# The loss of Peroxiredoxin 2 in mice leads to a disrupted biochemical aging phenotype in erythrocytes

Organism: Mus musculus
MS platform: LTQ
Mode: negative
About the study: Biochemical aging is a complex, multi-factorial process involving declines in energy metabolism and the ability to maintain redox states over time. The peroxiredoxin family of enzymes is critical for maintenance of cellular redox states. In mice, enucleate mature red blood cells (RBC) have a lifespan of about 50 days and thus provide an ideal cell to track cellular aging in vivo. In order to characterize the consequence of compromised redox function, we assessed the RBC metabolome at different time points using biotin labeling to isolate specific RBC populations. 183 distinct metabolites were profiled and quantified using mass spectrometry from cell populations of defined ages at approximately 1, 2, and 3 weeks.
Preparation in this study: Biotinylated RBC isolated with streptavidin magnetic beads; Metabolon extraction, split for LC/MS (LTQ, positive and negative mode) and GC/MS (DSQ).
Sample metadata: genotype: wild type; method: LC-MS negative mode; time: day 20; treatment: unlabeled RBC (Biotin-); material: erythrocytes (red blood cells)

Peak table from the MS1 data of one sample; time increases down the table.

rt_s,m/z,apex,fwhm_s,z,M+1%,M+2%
372,710.7,4.1e3,5,-,-,-
372,383.8,4.0e3,2,-,-,-
372,534.6,3.4e3,6,-,-,-
372,495.4,3.4e3,7,-,-,-
372,437.4,3.2e3,6,-,-,-
372,565.6,2.8e3,3,-,-,-
372,734.8,2.8e3,5,-,-,-
372,842.9,2.5e3,4,-,-,-
373,860.6,1.2e4,4,-,-,-
373,824.5,8.2e3,3,-,-,-
373,400.3,7.5e3,4,-,-,-
373,676.9,6.9e3,5,-,-,-
373,810.2,5.9e3,6,-,-,-
373,732.6,5.6e3,4,1,56,-
373,720.4,5.6e3,3,-,-,-
373,889.3,5.2e3,4,-,-,-
373,703.1,4.6e3,3,-,-,-
373,354.5,4.3e3,9,-,-,-
373,665.9,3.8e3,8,-,-,-
373,489.1,2.8e3,3,-,-,-
373,777.6,2.7e3,5,-,-,-
373,820.0,1.1e4,6,-,-,-
373,280.5,9.7e3,7,-,-,-
373,369.3,8.5e3,3,-,-,-
373,399.4,6.8e3,7,-,-,-
373,234.2,4.2e3,5,-,-,-
373,449.6,4.2e3,3,-,-,-
373,335.5,4.0e3,9,-,-,-
373,607.8,3.5e3,4,-,-,-
373,491.0,3.5e3,4,-,-,-
373,321.5,3.1e3,6,-,-,-
374,328.8,1.3e4,5,-,-,-
374,871.2,1.2e4,8,-,-,-
374,506.9,8.9e3,2,-,-,-
374,210.2,8.7e3,3,-,-,-
374,763.6,7.6e3,5,-,-,-
374,562.7,4.7e3,8,-,-,-
374,240.3,4.4e3,3,-,-,-
374,596.5,4.3e3,3,-,-,-
374,723.5,3.7e3,4,-,-,-
